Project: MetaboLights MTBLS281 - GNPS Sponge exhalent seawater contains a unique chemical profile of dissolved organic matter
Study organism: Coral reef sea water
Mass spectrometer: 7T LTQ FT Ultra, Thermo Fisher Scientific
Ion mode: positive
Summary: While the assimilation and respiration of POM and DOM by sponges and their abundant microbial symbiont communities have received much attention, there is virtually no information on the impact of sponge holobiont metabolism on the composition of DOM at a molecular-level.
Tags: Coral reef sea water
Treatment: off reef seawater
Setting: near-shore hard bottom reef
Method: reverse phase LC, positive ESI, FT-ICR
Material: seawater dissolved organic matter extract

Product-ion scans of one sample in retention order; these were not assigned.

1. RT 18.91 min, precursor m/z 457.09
205.1423 60
249.0212 58
261.0605 57
283.0489 156
301.1128 71
311.1345 338
329.1413 683
330.2204 69
392.9533 62
411.0942 204
413.1388 79
421.0014 201
438.1911 266
439.0417 999

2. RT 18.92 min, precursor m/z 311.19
237.0000 261
254.9872 348
265.1313 40
275.2013 47
293.0911 999

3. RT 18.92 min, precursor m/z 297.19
133.0173 108
156.9421 86
171.0896 133
182.9976 108
197.0848 108
209.0622 115
237.2321 190
241.1668 107
251.1288 839
253.0966 332
255.1516 113
261.0722 107
269.1514 105
279.1012 999

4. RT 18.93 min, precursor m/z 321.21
205.1605 30
257.1887 73
259.3208 36
260.9927 78
265.1139 30
275.0284 181
277.1551 62
279.1915 38
285.2475 134
289.1764 44
293.1736 59
303.0897 999

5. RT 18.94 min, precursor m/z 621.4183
331.1074 122
447.4170 84
475.1297 84
493.4320 182
505.4431 101
561.3782 108
563.4316 277
575.2474 128
576.0753 247
577.2640 83
585.1257 273
586.1327 182
603.1229 999
603.9962 174

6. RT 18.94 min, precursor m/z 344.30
240.2149 374
241.2010 999
326.2022 119

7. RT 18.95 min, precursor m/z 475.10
329.0919 80
331.2600 118
347.1013 211
411.1692 68
415.1013 87
417.1082 85
428.2236 61
428.9587 137
430.3008 90
431.3162 65
438.2286 79
439.2142 344
456.1064 453
457.0422 999

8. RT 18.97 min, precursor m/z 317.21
175.1128 33
189.1165 55
215.2090 93
217.0970 32
243.1842 71
253.1733 60
257.2167 70
271.1706 298
273.1882 69
275.2202 66
281.1129 153
289.2155 59
299.0997 999
299.8564 71

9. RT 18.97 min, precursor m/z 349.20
207.1931 30
221.0997 37
222.1486 37
285.1542 74
287.0497 30
289.0576 114
295.1509 38
303.0561 226
305.0915 36
313.2139 162
317.1640 37
321.0523 52
331.0746 999
332.1197 45

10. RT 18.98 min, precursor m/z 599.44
435.1739 80
453.2146 99
471.2047 87
472.2878 69
491.0136 62
545.0633 74
553.0216 57
554.2803 95
555.3298 60
561.1055 85
563.3106 308
580.5475 87
581.1177 999
582.1107 224

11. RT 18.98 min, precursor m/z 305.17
163.0056 353
203.0884 32
207.1377 36
231.0508 68
245.0991 49
247.0585 97
259.2101 138
261.1697 33
263.0030 53
269.1310 114
277.1060 49
286.1880 42
287.0923 999
288.2219 40

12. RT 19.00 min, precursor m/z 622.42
450.2760 106
484.3043 95
494.2854 146
495.0961 140
559.0498 357
563.1690 273
577.1677 385
578.3149 220
579.0519 190
586.1877 259
587.1187 497
603.9421 563
604.5170 999
605.2556 229

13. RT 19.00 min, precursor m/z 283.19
135.1006 32
177.0426 48
223.1442 79
225.0999 53
227.0594 62
229.2502 52
237.0470 155
238.9298 35
241.1046 56
247.2144 131
251.0551 77
255.1720 87
265.0445 999
265.9059 36

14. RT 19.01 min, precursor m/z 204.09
125.9257 504
130.0522 104
138.0579 71
158.0829 39
161.9544 57
167.9101 321
176.0577 99
185.9410 999
188.9812 37
204.0906 239

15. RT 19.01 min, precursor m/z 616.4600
233.2129 90
488.3520 125
489.3422 316
499.1402 56
535.3082 55
553.3097 120
570.8515 80
572.4415 76
573.4193 125
580.1761 215
581.0415 200
598.1812 999
599.1730 937
606.6262 70

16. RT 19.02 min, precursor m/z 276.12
159.9696 68
185.9615 80
189.2208 75
204.2177 70
230.0798 247
231.0897 81
232.1863 93
234.1427 141
240.2608 100
248.1830 243
257.1872 127
258.0906 999
259.0374 117
276.1206 411

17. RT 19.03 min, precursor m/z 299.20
144.9973 999
147.0926 116
159.1783 80
171.0721 231
197.2082 78
211.2165 125
225.1298 86
239.1403 132
243.1597 101
253.2157 441
257.2042 122
263.1815 81
271.2060 181
281.0872 864

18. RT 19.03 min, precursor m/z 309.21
180.9615 40
206.9079 76
209.1905 32
220.8525 51
225.0507 56
245.2261 79
249.1961 115
253.2111 42
262.9999 224
267.1628 74
273.0819 192
281.1580 47
291.0560 999
292.0970 71

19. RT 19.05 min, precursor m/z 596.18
235.2308 56
389.0243 187
407.1950 54
432.2746 163
450.1900 999
455.2856 72
468.2411 90
515.1857 53
533.4441 64
559.3775 86
560.0202 72
577.3041 207
578.1448 642
579.1981 83

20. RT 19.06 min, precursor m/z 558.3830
171.0893 314
430.1869 88
431.2452 128
476.9915 32
495.0204 39
497.2859 73
512.5700 31
513.2007 56
514.0243 34
515.2061 45
522.8557 47
539.2517 66
540.1457 381
541.1204 999

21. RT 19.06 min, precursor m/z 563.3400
419.3170 153
420.3246 27
435.2847 52
475.3001 24
500.1913 25
509.2773 29
517.2333 55
519.2514 28
527.1556 85
533.0422 30
544.2825 25
545.1373 299
546.0417 48
563.3458 999

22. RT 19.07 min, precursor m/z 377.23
232.2209 33
248.8663 33
250.2498 33
301.1326 32
313.1425 98
317.1573 80
319.1692 36
331.1679 101
341.2850 104
358.1705 64
359.1292 999
360.0868 59

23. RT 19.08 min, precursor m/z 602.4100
171.1202 181
347.0134 55
474.2831 54
475.2917 186
541.2837 105
548.6183 48
556.2400 78
557.2637 54
558.4627 47
566.0818 109
566.5958 116
567.2651 161
584.2217 619
585.1285 999

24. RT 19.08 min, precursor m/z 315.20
161.1375 46
175.0418 46
213.0460 61
241.1215 587
251.1291 48
255.2342 87
257.0383 38
259.0153 60
269.1397 277
273.1674 48
279.2073 122
287.2003 98
297.1081 999
298.0098 93

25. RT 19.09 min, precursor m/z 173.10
66.9055 58
87.9208 31
94.9000 521
128.9832 82
130.9553 221
131.8830 250
143.0263 224
145.0163 999
155.0127 217
157.9467 41

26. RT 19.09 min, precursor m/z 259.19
145.0426 49
171.1622 46
175.1383 65
177.1451 48
185.1989 71
189.2218 58
199.2222 120
213.0145 176
215.0497 59
216.9608 112
227.0892 58
231.0882 156
241.0021 999
242.1890 59

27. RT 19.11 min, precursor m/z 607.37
408.4799 65
420.3876 64
443.3105 50
463.2836 999
464.1137 111
479.2562 204
543.2734 77
562.9418 56
563.4435 101
564.4088 63
571.1912 395
574.9671 71
589.1879 932
590.2527 81

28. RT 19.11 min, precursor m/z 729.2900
281.0848 165
367.1349 533
385.2284 256
453.1331 841
471.2200 621
539.1837 784
557.2235 740
601.2549 105
625.2189 999
643.2205 671
685.2297 94
692.9744 129
710.2688 103
711.1518 594

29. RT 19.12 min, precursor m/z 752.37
241.1671 248
276.9547 309
326.7789 258
344.9509 435
363.0333 373
430.9120 717
448.9911 436
517.0737 424
534.9838 553
621.0217 449
625.3183 387
708.0217 284
734.1122 999
734.9609 247

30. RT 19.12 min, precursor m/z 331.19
243.1168 36
253.0923 52
267.0833 50
271.1049 124
275.2963 36
285.1299 238
287.2290 80
289.2229 53
295.1205 145
299.1049 50
303.2289 67
313.1507 999
314.0362 72
331.1946 127

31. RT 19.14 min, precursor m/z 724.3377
276.8589 57
344.9942 165
362.9961 142
431.0531 334
449.0083 94
516.9554 326
535.1254 54
603.0272 125
620.9304 713
687.9909 47
688.9671 490
705.6707 106
706.7528 999
707.2721 549

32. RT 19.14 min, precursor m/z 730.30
367.2881 264
385.1377 354
453.2118 574
454.1123 566
471.2306 487
472.2164 397
539.1501 350
540.2508 550
557.1871 466
558.2004 372
625.2101 410
626.1821 999
643.2817 490
644.3536 656

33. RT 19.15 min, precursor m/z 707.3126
344.9728 246
363.0576 98
430.9985 179
448.8112 88
517.0565 170
534.7735 153
535.3060 83
579.1914 171
602.7179 161
620.9749 481
662.0676 86
663.2836 87
671.0243 150
689.0594 999

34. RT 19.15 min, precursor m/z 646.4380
483.4138 66
518.1906 103
519.0573 182
537.3865 61
541.1121 132
546.8382 68
584.1808 75
602.2650 100
605.4520 65
610.1104 127
610.7221 64
611.3327 111
628.2560 707
629.1351 999

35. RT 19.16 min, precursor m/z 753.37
259.0110 231
326.8603 240
344.9018 782
346.1687 316
363.0186 376
363.7688 244
430.9422 357
432.1010 311
534.7543 508
535.8586 501
620.9445 233
621.9366 320
717.1065 252
735.1803 999

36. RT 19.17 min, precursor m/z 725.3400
345.1647 66
431.0782 103
432.1410 176
449.9485 61
517.0073 73
518.1124 129
535.9698 133
597.2978 86
604.1592 183
620.9650 85
621.8519 444
689.9039 261
707.1803 312
707.8770 999

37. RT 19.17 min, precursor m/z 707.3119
346.2110 178
363.0245 219
430.9192 104
432.1247 135
518.1265 213
536.0197 178
580.5021 115
604.0514 249
622.0593 615
642.2965 123
662.0374 105
672.1741 173
689.6060 419
690.3129 999

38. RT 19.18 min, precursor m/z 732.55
367.1490 184
455.2344 208
473.3013 166
541.1652 178
604.0695 182
605.1019 282
645.1840 233
670.3352 187
687.4422 216
689.0101 266
696.1697 173
705.2986 157
714.1799 813
715.1107 999

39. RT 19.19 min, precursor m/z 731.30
281.0502 455
368.1528 338
454.2110 526
455.1942 430
472.2204 672
539.1840 416
540.1228 476
541.0856 691
558.3199 848
626.3036 620
627.1888 700
644.1713 999
645.2714 552
713.0701 890

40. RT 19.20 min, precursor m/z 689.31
519.3616 94
543.2984 169
561.2834 999
562.4231 235
623.0088 112
625.2496 107
626.3076 156
627.2397 93
645.3951 173
653.2351 531
661.5353 106
670.2851 181
671.1577 969
679.4987 108

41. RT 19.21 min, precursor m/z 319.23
181.1614 50
211.0366 41
241.2760 51
245.1183 45
255.2690 57
259.1661 89
261.0920 42
263.0537 46
273.1100 161
275.1184 66
283.1186 217
287.0414 48
291.1722 39
301.0876 999

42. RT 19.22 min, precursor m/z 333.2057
245.1372 33
255.1996 41
269.1444 54
273.1735 72
275.2546 38
279.2304 32
287.1063 206
289.1033 39
291.1299 34
297.0641 181
305.1100 45
315.1235 999
316.2997 35

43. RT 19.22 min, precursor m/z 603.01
295.2027 146
312.7539 98
384.8529 156
438.4886 89
439.0347 194
475.0182 297
503.2014 116
521.2454 90
538.7116 92
539.2513 89
566.5610 765
567.1542 343
584.2616 479
585.1063 999

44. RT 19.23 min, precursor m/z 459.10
265.2322 54
276.9356 228
283.1604 225
295.2113 90
301.2189 101
313.1517 92
331.1744 103
397.1799 89
399.1532 66
413.0908 265
415.2426 62
423.0960 312
440.2001 286
441.0846 999

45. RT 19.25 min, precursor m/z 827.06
451.1343 164
698.8577 266
699.6915 162
754.1005 278
762.5131 195
765.5872 184
766.2999 256
782.4128 234
783.6439 228
791.1982 316
791.7493 155
808.2572 847
809.3661 999
815.8630 318

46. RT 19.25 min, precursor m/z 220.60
160.0395 124
160.9816 223
164.1778 131
165.1281 129
174.2011 158
175.1172 145
177.0298 207
179.1237 328
192.1184 205
193.1173 160
202.0793 813
202.9384 999
204.0941 326
205.1142 144

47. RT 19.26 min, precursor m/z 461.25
293.1452 380
315.0722 107
333.2793 124
334.0842 67
397.1948 104
399.2022 63
401.2498 52
415.0523 179
416.1774 67
417.1585 78
425.0807 214
442.2916 174
443.1210 999
444.2698 62

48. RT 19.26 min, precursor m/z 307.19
195.1124 53
219.2036 63
243.1932 47
247.0903 87
261.0903 166
265.1720 34
271.0858 145
275.2753 55
279.1307 48
289.1142 999
290.1837 45

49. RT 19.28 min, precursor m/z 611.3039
197.1345 76
210.9702 167
423.1906 999
424.0847 102
437.2255 589
438.0969 61
483.1964 225
557.2252 50
565.2957 93
567.1431 155
575.0979 209
576.1840 51
593.1058 762
594.1817 117

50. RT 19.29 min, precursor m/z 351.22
277.0738 70
287.0749 47
289.1250 34
291.1339 68
292.8322 44
297.1323 37
305.0617 149
306.1462 45
315.2214 141
319.2092 59
332.1088 75
333.1595 999
333.8308 40
334.3481 42

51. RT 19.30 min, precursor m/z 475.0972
346.2479 34
347.1502 106
411.2872 54
413.3195 32
415.2460 31
428.0732 32
429.1783 83
431.2601 31
439.1576 165
456.1637 300
457.1197 999

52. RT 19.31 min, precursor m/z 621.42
412.3208 112
429.0374 111
437.2975 96
492.9512 199
531.4261 102
539.1606 138
563.2828 251
574.7713 212
577.2458 112
578.1675 112
585.2166 341
586.2197 91
603.0095 999
604.2388 187

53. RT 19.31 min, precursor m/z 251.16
191.0227 113
205.0867 102
209.0993 53
215.0661 65
219.1335 45
223.0493 82
233.0674 999

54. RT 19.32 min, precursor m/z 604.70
433.2551 91
476.4034 249
477.2242 306
523.2823 119
540.9432 261
558.4575 94
559.2736 214
560.3586 100
561.2964 146
567.1707 90
568.1478 412
569.1340 284
586.0717 999
587.0624 933

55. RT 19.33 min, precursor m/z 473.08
225.1283 71
248.9071 77
297.1127 72
315.1018 409
327.3219 90
345.0708 152
426.2250 77
427.0667 463
428.1474 74
429.2053 100
437.1438 249
445.0965 186
454.2313 358
455.0372 999

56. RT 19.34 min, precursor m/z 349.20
271.1507 37
285.1156 37
289.1259 70
303.2221 152
305.2350 35
307.0597 35
313.2440 157
331.1085 999

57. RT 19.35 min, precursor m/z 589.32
401.0153 63
403.2289 42
405.0177 39
443.1246 61
461.1432 127
500.9041 40
528.9727 74
531.3011 62
553.2211 376
557.2706 45
570.1830 62
571.0630 999
571.7065 44
572.3026 90

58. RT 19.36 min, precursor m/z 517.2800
355.3092 40
361.2877 79
389.2301 132
410.9253 38
429.2465 47
453.1289 40
455.2834 62
457.1715 38
463.2559 47
471.2735 97
473.1503 156
481.1348 188
499.0934 999
500.0599 149

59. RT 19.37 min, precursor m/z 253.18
132.9386 42
175.0044 57
176.9538 39
193.1787 52
195.0673 33
197.0296 111
207.1918 143
209.0434 54
211.1250 37
217.0763 61
225.2043 86
235.1148 999

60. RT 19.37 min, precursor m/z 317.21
189.0960 42
213.2368 32
229.0713 39
253.1711 52
257.0334 85
261.0746 61
271.1094 193
273.1846 73
275.1320 39
281.3216 123
285.2735 30
287.1268 73
289.1235 68
299.1033 999

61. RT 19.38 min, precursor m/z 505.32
337.0267 455
359.1584 40
377.3672 160
378.2817 36
441.1467 56
443.0719 39
445.1502 40
459.1131 100
460.0117 56
469.2048 204
487.1383 999
488.1309 53

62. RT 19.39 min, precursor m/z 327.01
174.8657 200
250.8620 999
281.1777 45
291.1836 41
308.1722 66
309.1097 197

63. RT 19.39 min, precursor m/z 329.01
99.0037 33
174.8699 148
176.9187 106
245.0285 106
250.9037 433
252.8891 999
269.0901 62
283.1987 56
285.2058 38
293.2139 47
301.1314 39
310.1838 44
311.1617 309

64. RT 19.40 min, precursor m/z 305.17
177.1313 43
201.0746 50
217.0439 64
241.1275 45
245.2636 124
249.2005 62
259.1223 182
259.9185 45
263.1618 49
269.1468 107
273.0515 45
277.0544 85
287.0545 999
288.0902 43

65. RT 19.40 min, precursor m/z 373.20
205.0709 63
309.2372 52
311.2088 46
313.3484 65
327.1003 174
328.0190 49
329.1093 146
337.1850 71
341.1322 49
345.0968 100
354.1895 142
355.1131 999
356.0391 85
373.1976 145

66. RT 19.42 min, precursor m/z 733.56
418.4922 57
460.2447 53
461.1529 54
547.4356 57
569.4207 65
583.1442 66
587.6586 82
605.3511 183
612.7856 58
669.7826 54
697.2219 319
711.0469 67
715.2466 999
716.1969 72

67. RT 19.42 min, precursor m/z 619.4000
387.1332 61
491.0152 151
537.3168 54
556.2972 78
557.1868 61
561.3319 60
574.1940 68
575.3153 95
583.1365 314
583.9677 55
600.6454 131
601.2722 591
602.1384 121
619.4010 999

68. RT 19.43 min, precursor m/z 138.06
55.9800 43
93.0808 62
94.9847 122
96.0123 999
96.8906 382
108.9956 43
109.8990 213
110.8912 46
120.0962 189
120.9720 64

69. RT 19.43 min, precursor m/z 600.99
391.2415 74
454.3695 109
454.9575 379
472.1212 109
473.0776 488
537.1318 140
554.8691 114
555.3771 189
556.3053 93
557.3224 149
564.0571 103
565.2847 291
582.2291 759
583.1292 999

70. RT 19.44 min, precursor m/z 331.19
174.8975 54
176.9402 108
191.1012 42
203.0950 32
252.9364 523
255.0387 288
267.0803 83
271.1743 80
273.2436 30
285.1614 140
287.1094 71
295.1338 124
299.1717 37
313.1664 999

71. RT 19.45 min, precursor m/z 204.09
125.9781 521
137.9328 112
144.0364 40
161.9108 55
167.9972 310
176.0086 68
185.9270 999

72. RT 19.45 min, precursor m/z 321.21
160.9887 35
233.2411 47
257.2386 43
261.3072 53
267.2015 34
275.1354 208
277.2624 37
279.3333 43
285.0990 154
289.1799 53
293.2081 48
303.1797 999

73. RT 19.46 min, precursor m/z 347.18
255.2808 38
261.0547 33
273.1356 39
283.2462 55
287.1015 100
289.2552 34
301.0949 241
303.0289 32
305.1257 33
311.1193 166
319.1520 93
329.1015 999
330.2515 56

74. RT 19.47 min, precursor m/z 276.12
147.0132 101
189.0711 124
190.0488 123
216.0687 174
217.1456 110
230.1413 202
231.0831 147
233.1933 91
234.0749 107
248.1248 170
255.0919 84
257.1898 193
258.0500 999
259.1973 116

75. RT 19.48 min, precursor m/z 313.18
165.1749 56
213.0415 73
215.0859 53
225.0239 66
229.0273 282
230.9763 93
251.0964 63
253.2055 192
257.1014 56
267.1463 286
269.1812 63
277.0815 155
285.1402 95
295.1575 999

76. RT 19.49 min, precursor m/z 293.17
215.0819 44
217.1154 81
219.1591 201
220.0885 70
222.9729 42
229.0104 84
233.0835 40
237.0310 60
247.1960 110
257.1109 129
261.1552 45
265.1274 128
275.1576 999
276.1840 40

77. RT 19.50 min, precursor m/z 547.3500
401.2919 66
419.3350 186
420.1578 81
447.2701 65
485.3077 146
487.2940 790
488.3973 139
501.2147 201
502.1462 90
503.3278 107
511.0861 295
511.9565 58
529.1440 999
530.0415 175

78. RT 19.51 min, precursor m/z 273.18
133.0584 160
135.0567 64
167.0085 94
173.0895 61
211.0992 60
213.1641 164
214.2447 53
215.1915 88
227.1088 206
229.1996 115
231.0911 162
237.2467 90
245.1136 232
255.0694 999

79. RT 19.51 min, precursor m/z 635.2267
553.3044 772
563.4646 262
570.9381 89
572.1376 99
573.4244 214
575.2389 184
580.5107 93
589.3066 126
589.9968 93
591.2111 123
599.2451 477
602.9583 169
616.3500 99
617.1257 999

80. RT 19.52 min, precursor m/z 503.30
357.2659 47
375.1509 208
376.1251 79
411.1368 37
427.1947 48
439.2596 80
441.1751 78
457.1554 150
458.1778 55
459.2083 129
465.0522 42
467.3285 226
485.1043 999
486.1266 43

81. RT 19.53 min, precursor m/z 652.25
489.1563 141
524.2770 185
525.1752 228
570.7466 118
581.1637 118
590.3320 323
598.4491 124
615.5436 130
616.4584 156
617.1428 156
622.2083 141
633.3625 361
634.1672 999
634.9283 153

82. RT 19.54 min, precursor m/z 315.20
241.1519 76
251.2314 78
258.9774 47
269.1301 124
271.2651 33
273.2165 33
279.2211 93
287.1444 66
297.0937 999
298.0521 43

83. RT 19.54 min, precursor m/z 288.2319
87.9219 84
117.0263 999
131.0031 618
173.0797 857
184.1119 39
218.1970 60
227.1804 53
228.2464 51
242.1250 76
256.1022 41
260.2359 42
270.0697 385
271.0411 100
273.0826 38

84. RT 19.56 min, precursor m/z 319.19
222.9969 37
227.2397 37
241.2033 38
255.0909 99
257.2559 37
259.0153 34
261.0314 37
273.0590 322
277.0830 34
283.0949 155
287.0653 36
291.1569 84
301.1442 999
302.0559 34

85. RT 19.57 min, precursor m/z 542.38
274.9029 51
327.2221 92
415.1613 190
463.4129 49
464.9994 49
478.2309 49
479.1818 113
497.1307 205
498.2036 102
506.2809 110
507.2482 211
513.3195 48
524.0854 577
525.2114 999

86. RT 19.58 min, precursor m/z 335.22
207.0717 33
247.0914 40
257.2020 42
259.1162 35
271.0089 40
275.0638 98
289.0376 167
291.2420 30
299.2107 188
317.0896 999
318.1596 39

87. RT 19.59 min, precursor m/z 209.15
135.0871 73
147.0745 63
149.0214 154
153.1270 128
163.0983 203
166.1405 75
166.9439 142
168.0071 77
173.1693 90
178.8857 118
181.0528 263
191.0486 999
191.9881 70
194.1074 379

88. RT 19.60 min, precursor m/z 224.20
92.9484 54
120.9188 61
123.0899 57
151.9828 47
164.0509 120
164.9429 413
178.1485 185
183.0013 302
189.0872 680
192.1326 56
196.1872 213
197.1763 40
206.0469 837
207.1456 999

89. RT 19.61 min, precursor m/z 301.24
149.0820 341
173.0318 64
187.2024 53
227.0698 44
231.1195 41
239.0914 50
241.2041 82
243.1075 55
255.1927 193
259.2175 56
265.0098 169
273.2260 101
283.1584 999
284.0039 67

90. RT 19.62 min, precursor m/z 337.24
173.1479 35
235.0948 79
259.2510 34
263.0502 62
273.2996 48
277.1722 51
283.1925 42
291.2168 158
293.1300 47
295.1658 42
301.0460 254
309.0841 42
319.0973 999
319.8059 45

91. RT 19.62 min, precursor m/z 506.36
337.2135 90
338.2203 120
355.1579 74
379.1075 62
443.1630 183
452.2320 65
460.0129 75
461.0053 92
462.1971 68
463.3647 65
470.2254 440
471.2001 120
488.1770 999
489.1171 345
